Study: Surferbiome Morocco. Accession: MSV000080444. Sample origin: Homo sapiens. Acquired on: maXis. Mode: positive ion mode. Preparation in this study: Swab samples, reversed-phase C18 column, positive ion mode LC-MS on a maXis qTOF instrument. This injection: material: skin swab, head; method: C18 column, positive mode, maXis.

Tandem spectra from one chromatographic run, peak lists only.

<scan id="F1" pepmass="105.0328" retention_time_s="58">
<mz_values>105.0322 79.6064</mz_values>
<intensity_values>100 20</intensity_values>
</scan>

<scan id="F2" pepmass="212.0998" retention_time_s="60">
<mz_values>149.0589 105.0318 150.0622 106.0363 193.1229</mz_values>
<intensity_values>100 33 16 6 5</intensity_values>
</scan>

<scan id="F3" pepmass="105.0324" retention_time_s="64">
<mz_values>105.0320 77.0430 81.0102</mz_values>
<intensity_values>100 11 8</intensity_values>
</scan>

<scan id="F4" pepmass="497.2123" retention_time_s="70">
<mz_values>337.1043 338.1041 339.1151 365.1349 185.1258 261.1074 313.1609 337.1780 285.1629 383.0500 299.1270 181.0865 261.0582 242.2875 337.6856 342.3005 194.0563 282.1163 293.1166 185.0808 186.0831 238.9910 281.0923 355.0695 161.0975 268.1626 339.2216 209.0809 340.1046 162.0704 435.1578 239.0801 236.8048 258.0126 300.1283 252.0980</mz_values>
<intensity_values>100 45 14 10 10 10 10 10 9 9 9 8 8 8 8 8 8 8 8 8 8 8 8 7 7 7 7 7 7 6 6 6 6 6 6 6</intensity_values>
</scan>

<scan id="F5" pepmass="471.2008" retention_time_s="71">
<mz_values>233.0729 261.1111 337.1007 262.1095 185.0496 224.0027 101.0609 140.1169 303.3085 179.1454 132.1011 244.0886 295.1485 409.0464 95.0845 234.0839 269.0944 327.0597 261.0582 170.8646 247.0199 267.0504 131.9174 213.0656 469.2494 415.0063 311.2640 365.1262 172.0646 211.0594 338.1021 344.1123 191.1814 435.2863 292.0828 260.1500</mz_values>
<intensity_values>100 85 52 49 37 33 31 29 29 29 28 28 28 27 26 26 26 26 25 24 24 24 24 24 24 24 23 23 22 22 22 22 22 21 21 20</intensity_values>
</scan>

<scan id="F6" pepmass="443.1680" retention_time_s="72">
<mz_values>233.0794 234.0778 337.0982 163.0690 277.0572 185.0469 293.0655 233.0327 205.0979 262.1225 313.1960 425.3728 281.1288 197.0447 265.0692 389.1632 183.0989 228.9900 241.0977 257.0109 159.1178 205.1178 206.1069 441.1415 251.2307 315.1199 174.8714 102.0968 309.1318 285.1797 130.0881 283.1456 225.1080 251.1268 303.0271 261.1128</mz_values>
<intensity_values>100 34 23 17 14 14 14 13 13 12 12 12 12 12 11 11 11 11 11 11 11 10 10 10 10 10 10 9 9 9 9 9 9 9 8 8</intensity_values>
</scan>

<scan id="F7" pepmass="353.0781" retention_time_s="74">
<mz_values>351.2169 181.0850 195.1129 223.1289 311.0186 115.1075 183.1065 268.0552 99.0485 228.0644 207.0727 229.0171 295.0385 223.0962 267.0504 301.9702 209.0398 163.0766 97.0995 173.1485 234.0809 239.0924 303.1874 177.1104 152.1004 287.0156 329.1843 334.3004 333.2000 209.0800 351.1807 241.1810 298.2955 299.2232 157.1330 228.1095</mz_values>
<intensity_values>100 93 86 74 70 68 67 67 64 63 62 61 61 60 59 57 54 51 50 50 48 47 47 43 41 41 41 41 40 39 39 38 22 17 7 7</intensity_values>
</scan>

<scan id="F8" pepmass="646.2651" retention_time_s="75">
<mz_values>149.0605 315.1208 337.1050 332.1497 181.0850 340.1302 196.0414 487.0581 105.0363 487.1239 126.9443 336.1895 179.0390 315.1764 349.0530 518.9364 262.8858 459.1289 466.2013 333.1928 449.1819 331.0300 643.2156 150.0636 316.1248 436.6769 471.8498 433.1075 183.0969 365.1491 371.0034 354.1598 484.1362 520.9218 331.1674 626.4765</mz_values>
<intensity_values>100 56 43 26 19 17 17 17 16 16 15 15 15 15 15 15 14 13 13 13 13 13 13 12 12 12 12 12 11 11 11 11 11 11 11 10</intensity_values>
</scan>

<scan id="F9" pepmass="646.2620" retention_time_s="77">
<mz_values>149.0599 337.1059 332.1487 315.1216 316.1295 150.0845 373.0818 315.2012 365.1541 267.0700 449.0557 223.0429 235.0339 178.9885 337.1636 327.1570 253.2578 316.9763 433.2774 372.9282 631.0878 137.9442 383.1358 531.3503 286.1643 265.7559 283.0253 316.1902 373.1586 149.0245 193.0829 460.2117 254.9722 371.0648 436.1206 527.1337</mz_values>
<intensity_values>100 78 55 41 27 24 18 17 16 16 16 15 15 14 14 14 13 13 13 12 12 12 11 11 11 10 10 10 10 10 10 10 9 9 9 9</intensity_values>
</scan>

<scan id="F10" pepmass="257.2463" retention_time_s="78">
<mz_values>257.2440 163.0732 111.8527 241.1349 100.0841 121.1045 117.0901 181.0905 239.1275 236.0835 99.0427 106.0391 125.0566 198.1543 89.0576 221.1144 105.0302 157.1182 114.0903 123.0792 199.1489 133.0846 139.0742 165.0527 240.1525 169.0894 197.0114 197.1900 149.0925 223.1320 241.1071 134.0887 240.1406 239.1525 234.0567 164.0734</mz_values>
<intensity_values>100 97 57 55 54 52 49 48 48 46 44 42 41 40 39 37 37 36 34 34 33 31 31 31 30 29 29 29 28 28 27 24 20 18 13 12</intensity_values>
</scan>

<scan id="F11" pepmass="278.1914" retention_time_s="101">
<mz_values>233.1327 278.1894 218.1040 178.0838 192.0922 259.0659 243.0863 204.0883 131.0056 165.0627 235.9793 206.0440 234.0290 93.0676 95.0457 197.0473 153.9939 234.1354 272.9330 276.1907 207.1326 211.0766 179.0814 195.0322 117.0672 205.0835 273.0512 167.0788 217.9771 237.1075 149.0583 249.0360 257.0425 131.0215 97.0270 275.8043</mz_values>
<intensity_values>100 95 67 62 59 54 53 52 52 51 50 47 47 46 45 45 43 42 41 41 40 38 38 37 36 35 33 32 32 31 30 30 27 26 24 15</intensity_values>
</scan>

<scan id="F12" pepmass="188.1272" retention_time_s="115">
<mz_values>188.1264 169.0855 123.0785 115.1093 143.0406 116.1100 171.0648 142.1194 155.0443 130.0790 111.0787 148.0360 141.0906 181.9528 124.9698 130.1199 170.1301 109.0634 163.0259 125.0965 155.0283 144.0958 136.0803 141.0551 125.9830 156.9811 127.0339 133.0960 171.0224 173.0829 127.0720 153.0581 146.9664 159.0051 123.1056 176.0881</mz_values>
<intensity_values>100 76 37 25 23 21 19 18 18 18 17 17 17 16 16 16 16 16 16 15 15 15 14 14 14 14 13 13 13 13 13 12 11 9 5 5</intensity_values>
</scan>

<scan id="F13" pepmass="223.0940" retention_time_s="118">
<mz_values>223.0941 167.0327 201.0751 205.0438 135.0479 100.0502 181.0770 195.1184 154.0409 205.0865 189.0572 183.9183 207.1042 107.0815 194.0591 175.0344 97.9673 205.1154 125.0053 207.0584 117.0759 88.9300 208.0952</mz_values>
<intensity_values>100 15 15 14 14 14 13 13 12 12 12 11 10 9 9 9 9 9 8 8 8 6 3</intensity_values>
</scan>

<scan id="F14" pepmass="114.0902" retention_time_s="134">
<mz_values>114.0907 113.8886 114.0602 113.0331 113.9629 113.0643</mz_values>
<intensity_values>100 18 18 16 12 9</intensity_values>
</scan>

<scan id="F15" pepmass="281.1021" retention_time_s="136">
<mz_values>268.0666 170.0567 264.0905 269.0716 281.0998 265.1439 270.0703 112.0819 139.0764 263.0914 259.0632 141.0551 185.0780 203.0362 155.1086 179.1054 202.0177 244.1358 279.1922 143.1119 176.0353 113.0225 129.0742 209.0805 256.9949 253.0363 259.0994 151.0748 191.0275 204.0803 99.0762 235.1013 133.0478 182.1566 99.1158 124.9875</mz_values>
<intensity_values>100 35 31 29 28 26 25 24 24 23 21 21 21 21 20 20 20 20 20 20 19 19 19 19 19 19 19 18 18 18 18 17 17 17 17 17</intensity_values>
</scan>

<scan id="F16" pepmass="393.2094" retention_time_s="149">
<mz_values>393.2101 209.0786 192.0760 183.2101 197.0770 134.0450 209.1132 177.1026 186.0598 187.0754 198.0875 384.7057 358.1519 376.2603 237.0651 211.0625 353.1433 360.1486 239.1264 260.0637 305.0840 391.0914 225.1440 246.0994 83.0502 167.0690 218.0987 301.6942 160.9967 213.1442 391.2022 167.0329 269.1697 377.3284 375.1968 391.1229</mz_values>
<intensity_values>100 23 12 10 10 10 9 9 9 9 9 9 9 9 9 8 8 8 8 8 8 8 8 8 8 8 8 8 8 8 8 8 8 8 7 7</intensity_values>
</scan>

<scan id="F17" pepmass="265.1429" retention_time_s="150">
<mz_values>265.1414 175.0738 187.1150 189.0898 256.1096 155.1048 193.0605 242.0863 123.0790 181.0826 206.0754 249.1097 199.1150 164.0299 173.1353 247.1311 159.0776 193.0827 111.0404 173.0543 211.1084 201.1257 189.1582 145.0853 244.0916 123.0445 205.1165 212.1119 229.1507 236.0924 246.1614 231.1217 117.0758 145.0542 163.0461 163.1172</mz_values>
<intensity_values>100 66 50 49 39 38 36 33 32 32 31 31 31 30 30 30 29 29 28 28 28 28 27 27 27 26 26 26 26 26 26 26 25 25 25 25</intensity_values>
</scan>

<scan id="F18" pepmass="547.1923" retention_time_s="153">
<mz_values>337.1045 233.0777 338.1085 309.1352 234.0777 544.1791 217.1356 338.1505 261.0902 279.0261 303.0835 354.1934 269.1856 298.1066 257.1224 303.1146 231.0099 305.1427 322.1350 329.1337 194.0895 347.1169 381.9535 367.1181 235.0997 535.0864 162.0602 267.1608 357.0875 387.2008 137.0560 164.0809 199.0561 236.0863 323.1455 365.0958</mz_values>
<intensity_values>100 16 16 9 7 7 6 6 6 6 6 6 6 5 5 5 5 5 5 5 5 5 5 5 5 5 5 5 5 5 5 5 5 5 5 5</intensity_values>
</scan>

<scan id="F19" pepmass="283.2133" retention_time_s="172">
<mz_values>283.2144 112.0858 267.1679 265.1452 112.1113 123.0424 183.0972 165.0883 172.1344 247.1440 249.1491 214.1086 219.1417 266.1444 93.0677 149.0827 155.0690 230.0773 249.1021 266.1510 274.1299 151.0308 179.9125 208.1268 251.7446 113.0870 140.0393 174.0967 95.0865 124.0448 208.0996 271.0578 135.0779 149.1300 223.0903 262.9277</mz_values>
<intensity_values>100 55 14 10 8 6 5 5 4 4 4 3 3 3 3 3 3 3 3 3 3 3 3 3 3 3 3 3 3 3 3 3 3 3 3 3</intensity_values>
</scan>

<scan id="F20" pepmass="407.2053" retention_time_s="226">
<mz_values>407.2037 251.1203 228.1284 405.2196 171.1055 405.1897 227.1300 233.0809 93.0677 133.0809 235.1437 209.1182 245.1346 225.1111 373.1844 293.1339 198.1206 221.0818 233.1204 389.2065 389.2404 154.0953 80.0558 377.1553 97.1015 315.1570 322.1424 189.0940 192.1310 127.0743 155.0963 177.0956 223.1367 235.1162 405.2674 371.2051</mz_values>
<intensity_values>100 69 35 34 27 27 25 23 23 20 19 19 19 17 17 16 16 16 16 16 15 15 14 14 14 14 14 14 14 13 13 13 13 13 13 13</intensity_values>
</scan>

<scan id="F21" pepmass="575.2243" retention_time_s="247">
<mz_values>337.1061 261.1093 278.1902 338.1084 365.1375 262.1112 279.1926 191.0869 133.0855 159.1227 276.7956 352.2131 121.0649 573.2883 572.3691 272.1420 125.0986 263.1160 559.3278 183.1084 273.1038 557.3247 260.1145 233.1313 309.3868 438.3065</mz_values>
<intensity_values>100 57 25 25 15 11 10 7 6 5 5 5 5 5 5 4 4 4 4 4 4 4 4 4 4 4</intensity_values>
</scan>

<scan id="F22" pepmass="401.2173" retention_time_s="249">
<mz_values>401.2169 171.0995 227.1273 399.3046 111.0780 157.0853 125.0928 189.1104 245.1370 139.0725 156.1127 166.0989 107.0484 175.0958 158.0961 183.1074 216.1552 349.2346 112.0838 143.1069 383.2022 246.1048 382.1862 212.9957 381.2541 214.1112 81.0656 258.1176 341.2106 385.2236 399.2291 167.1095 179.1044 213.1105 365.2068 97.0651</mz_values>
<intensity_values>100 16 16 16 15 13 13 13 13 12 10 10 10 9 9 9 9 9 9 9 9 9 9 9 9 8 8 8 8 8 8 8 8 8 8 8</intensity_values>
</scan>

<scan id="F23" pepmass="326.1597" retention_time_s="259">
<mz_values>149.0599 143.0711 211.0980 209.1161 309.2047 105.0309 139.1092 309.1637 291.1593 273.1925 110.0392 176.0510 193.1153 289.1812 89.0556 276.1247 91.0496 123.0448 126.0588 157.1205 311.1797 111.0781 206.1439 265.1338 286.9986 311.2282 109.1049 131.0830 191.1070 101.0568 319.2052 236.1657 277.1530 163.0732 183.1100 215.0899</mz_values>
<intensity_values>100 64 19 17 16 16 16 16 12 12 11 11 11 11 11 11 11 11 11 11 11 10 10 10 10 10 10 10 10 10 10 10 10 10 10 9</intensity_values>
</scan>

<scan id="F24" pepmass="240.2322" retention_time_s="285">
<mz_values>240.2321 163.0746 105.0320 117.0904 97.0974 217.1295 221.1465 162.9800 149.1359 220.1071 224.1572 155.1059 195.1255 183.1747 191.1235 194.1585 124.1133 95.0863 106.0368 205.1118 81.9666 111.0801 133.0958 93.0886 222.1171 179.1372 164.0828 179.1079 223.1256 109.1048 119.0261 161.0972 105.0687 225.1464 143.0856 177.1049</mz_values>
<intensity_values>100 25 10 6 4 4 3 3 3 3 3 3 3 3 3 3 3 3 2 2 2 2 2 2 2 2 2 2 2 2 2 2 2 2 2 2</intensity_values>
</scan>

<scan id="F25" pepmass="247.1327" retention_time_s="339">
<mz_values>247.1327 167.0312 159.0400 160.0872 194.1670 180.9645 145.1045 183.1398 245.1301 121.1021 229.2005 99.0425 164.0426 165.0167 164.1063 190.0999 145.0590 177.0521 147.9802 97.1014 161.0620 185.8264 95.0845 121.0256 177.0971 86.0940 211.1633 219.2115</mz_values>
<intensity_values>100 55 50 44 42 34 33 32 32 31 31 30 29 27 25 24 24 23 21 20 18 16 12 9 9 8 7 3</intensity_values>
</scan>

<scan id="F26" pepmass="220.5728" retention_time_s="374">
<mz_values>105.0331 209.0634 197.0119 163.0775 179.0036 215.0230 200.9818 123.1121 218.0727 211.0650 90.9471 171.0334 160.9914 125.1319 164.0655 163.9967 180.9938 163.9585 180.0024 204.9724 212.9870 205.0521 184.0039 92.0539 173.1300 165.0754 215.2093 108.9221</mz_values>
<intensity_values>100 50 25 22 19 19 14 13 13 12 12 11 11 11 10 10 9 9 9 9 9 8 8 8 7 5 5 5</intensity_values>
</scan>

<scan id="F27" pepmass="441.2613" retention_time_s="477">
<mz_values>441.2614 149.0597 425.3325 409.3269 380.3847 439.3572 119.0817 95.0436 116.0689 157.0828 131.0827 422.3565 143.0735 257.2716 126.1010 155.0117 213.1655 109.0989 289.2859 100.0499 425.3625 124.0722 423.3681 107.9697 123.1251 223.1551 361.0231 125.0895 374.9803 404.3949 421.3583 424.3679 206.1121 343.2197 107.0854 111.0799</mz_values>
<intensity_values>100 5 3 3 3 3 3 3 2 2 2 2 2 2 2 2 2 2 2 2 2 2 2 2 2 2 2 2 2 2 2 2 2 2 2 2</intensity_values>
</scan>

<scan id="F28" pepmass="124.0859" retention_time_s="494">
<mz_values>124.0863 106.0715 107.0319</mz_values>
<intensity_values>100 6 5</intensity_values>
</scan>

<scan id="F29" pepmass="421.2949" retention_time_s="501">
<mz_values>255.2321 149.0587 419.3087 256.2378 105.0329 180.9908 257.2352 150.0595 163.0732 125.0538 191.1836 237.0457</mz_values>
<intensity_values>100 76 17 17 14 9 7 5 4 4 4 4</intensity_values>
</scan>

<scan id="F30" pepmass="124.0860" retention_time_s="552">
<mz_values>124.0860 107.0606 88.0657 108.0751 114.0474 83.0572 74.8977 105.9528</mz_values>
<intensity_values>100 5 3 2 2 2 2 2</intensity_values>
</scan>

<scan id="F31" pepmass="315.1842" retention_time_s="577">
<mz_values>149.0891 105.0522 150.0905 132.1271 272.2776 254.2628 272.2025 90.0700 122.0681 256.1780 91.0008 199.0327 183.2047 269.9261 279.2818 219.2419 188.1487 201.9095 313.2632 251.2789 230.1817 80.9613 299.2118 297.2308 221.8697 297.2994 297.1965 260.1037</mz_values>
<intensity_values>100 59 58 55 43 36 31 28 27 26 24 24 23 23 21 19 18 18 18 18 17 17 17 14 13 11 7 5</intensity_values>
</scan>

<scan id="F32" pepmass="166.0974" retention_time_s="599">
<mz_values>125.9846 84.9579 166.0967 124.0872 143.9939 162.0063 110.9312 115.9661 158.0959 120.9814 126.9887 144.0190 103.9123 97.0738 119.9713 134.9597 105.0307 85.1116 107.0601 156.9482 118.9522 162.9493 145.0129 127.8887 147.0576 102.9706 139.1113 125.0917 138.9612 122.8451 129.9766 150.9596 160.0868 120.9641 120.0845 159.9686</mz_values>
<intensity_values>100 92 88 40 39 29 13 11 11 10 10 9 9 9 9 9 8 8 8 8 8 8 8 8 8 7 7 7 7 7 6 6 6 6 6 5</intensity_values>
</scan>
